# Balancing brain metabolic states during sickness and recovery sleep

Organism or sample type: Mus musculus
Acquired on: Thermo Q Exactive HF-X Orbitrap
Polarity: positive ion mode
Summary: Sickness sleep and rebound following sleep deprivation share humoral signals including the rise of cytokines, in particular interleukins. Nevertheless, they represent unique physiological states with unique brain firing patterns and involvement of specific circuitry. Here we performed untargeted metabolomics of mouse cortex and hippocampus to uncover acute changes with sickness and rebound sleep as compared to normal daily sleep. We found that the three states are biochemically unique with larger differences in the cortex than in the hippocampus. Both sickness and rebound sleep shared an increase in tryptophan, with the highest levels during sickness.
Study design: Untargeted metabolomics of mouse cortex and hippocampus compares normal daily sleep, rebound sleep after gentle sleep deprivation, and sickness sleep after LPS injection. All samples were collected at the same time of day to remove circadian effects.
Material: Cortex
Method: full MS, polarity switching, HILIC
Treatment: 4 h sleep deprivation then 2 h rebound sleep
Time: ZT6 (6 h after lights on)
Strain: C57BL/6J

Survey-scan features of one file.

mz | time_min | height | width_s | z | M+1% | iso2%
194.084 | 13.76 | 4.0e6 | 11 | - | - | -
434.891 | 13.78 | 4.8e5 | 9 | - | - | -
130.050 | 13.80 | 2.1e6 | 8 | - | - | -
417.865 | 13.80 | 1.2e6 | 10 | - | - | -
176.967 | 13.80 | 8.9e5 | 20 | - | - | -
593.828 | 13.80 | 4.4e5 | 8 | - | - | -
193.993 | 13.80 | 3.7e5 | 33 | - | - | -
114.066 | 13.82 | 3.3e6 | 4 | - | - | -
672.800 | 13.82 | 7.1e5 | 10 | - | - | -
513.862 | 13.84 | 3.1e6 | 11 | - | - | -
689.826 | 13.84 | 9.0e5 | 11 | - | - | -
848.763 | 13.84 | 8.1e5 | 11 | - | - | -
176.952 | 13.84 | 7.7e5 | 15 | - | - | -
496.836 | 13.84 | 4.1e5 | 8 | - | - | -
194.084 | 13.86 | 4.0e6 | 9 | - | - | -
171.113 | 13.86 | 2.9e6 | 119 | - | - | -
132.102 | 13.86 | 2.5e6 | 13 | - | - | -
354.925 | 13.86 | 1.4e6 | 10 | - | - | -
212.070 | 13.86 | 3.8e5 | 13 | - | - | -
352.881 | 13.86 | 2.6e5 | 13 | - | - | -
339.903 | 13.86 | 2.4e5 | 10 | - | - | -
114.066 | 13.87 | 3.3e6 | 11 | - | - | -
132.102 | 13.93 | 2.4e6 | 12 | - | - | -
160.076 | 13.93 | 9.4e5 | 28 | 1 | 13 | -
212.120 | 13.93 | 4.1e5 | 10 | - | - | -
177.102 | 13.93 | 3.6e5 | 22 | - | - | -
352.989 | 13.93 | 3.0e5 | 11 | - | - | -
104.070 | 13.95 | 5.1e6 | 16 | - | - | -
184.124 | 13.95 | 9.9e5 | 13 | - | - | -
176.990 | 13.95 | 8.3e5 | 9 | - | - | -
184.130 | 13.95 | 4.2e5 | 10 | - | - | -
194.019 | 13.95 | 3.2e5 | 10 | - | - | -
130.097 | 13.95 | 2.5e5 | 11 | - | - | -
176.116 | 13.97 | 3.5e5 | 11 | - | - | -
158.961 | 13.99 | 3.6e6 | 120 | - | - | -
98.984 | 13.99 | 1.5e6 | 30 | - | - | -
130.050 | 14.01 | 2.2e6 | 10 | - | - | -
212.070 | 14.04 | 3.9e5 | 20 | - | - | -
193.976 | 14.04 | 3.3e5 | 20 | - | - | -
185.131 | 14.04 | 2.8e5 | 12 | - | - | -
